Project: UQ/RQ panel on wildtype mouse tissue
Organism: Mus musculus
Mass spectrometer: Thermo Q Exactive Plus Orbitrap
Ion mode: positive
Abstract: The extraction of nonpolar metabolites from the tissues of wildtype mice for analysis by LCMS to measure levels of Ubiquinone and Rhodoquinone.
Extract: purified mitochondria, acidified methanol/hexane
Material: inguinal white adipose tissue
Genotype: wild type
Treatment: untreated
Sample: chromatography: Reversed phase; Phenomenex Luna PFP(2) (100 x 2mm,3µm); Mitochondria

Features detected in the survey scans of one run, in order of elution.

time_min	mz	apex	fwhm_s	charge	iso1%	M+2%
5.34	776.739	2.0e4	27	-	-	-
5.34	700.556	1.8e4	14	-	-	-
5.34	746.695	1.4e4	7	-	-	-
5.34	777.733	1.4e4	12	-	-	-
5.35	748.707	3.6e4	7	-	-	-
5.35	617.605	3.3e4	6	-	-	-
5.35	750.701	2.6e4	12	-	-	-
5.35	993.656	2.0e4	12	-	-	-
5.35	797.685	1.9e4	8	-	-	-
5.35	659.512	1.7e4	46	-	-	-
5.35	998.842	1.6e4	6	-	-	-
5.36	979.692	4.2e4	12	1	75	-
5.36	823.731	3.4e4	6	-	-	-
5.36	648.474	1.5e4	3	-	-	-
5.37	953.683	7.3e4	6	1	64	-
5.37	703.403	4.7e4	6	-	-	-
5.37	812.726	4.4e4	8	-	-	-
5.37	780.674	3.7e4	7	-	-	-
5.37	621.445	3.0e4	5	-	-	-
5.37	949.787	2.6e4	3	-	-	-
5.37	715.581	2.5e4	4	-	-	-
5.37	738.665	2.3e4	9	-	-	-
5.37	966.657	2.2e4	2	-	-	-
5.37	776.572	2.1e4	26	-	-	-
5.37	734.698	2.0e4	8	-	-	-
5.37	992.672	1.9e4	5	-	-	-
5.37	743.626	1.8e4	5	-	-	-
5.37	976.688	1.6e4	4	-	-	-
5.38	771.654	4.3e4	7	-	-	-
5.38	835.741	4.2e4	5	-	-	-
5.38	710.629	3.6e4	6	1	61	-
5.38	763.553	1.5e4	8	-	-	-
5.39	799.702	3.2e4	6	-	-	-
5.39	959.726	2.1e4	4	-	-	-
5.39	611.612	1.8e4	7	-	-	-
5.40	613.487	6.0e4	5	-	-	-
5.40	812.749	4.6e4	4	-	-	-
5.40	658.520	2.8e4	3	-	-	-
5.40	658.637	2.7e4	6	-	-	-
5.40	649.434	2.6e4	24	-	-	-
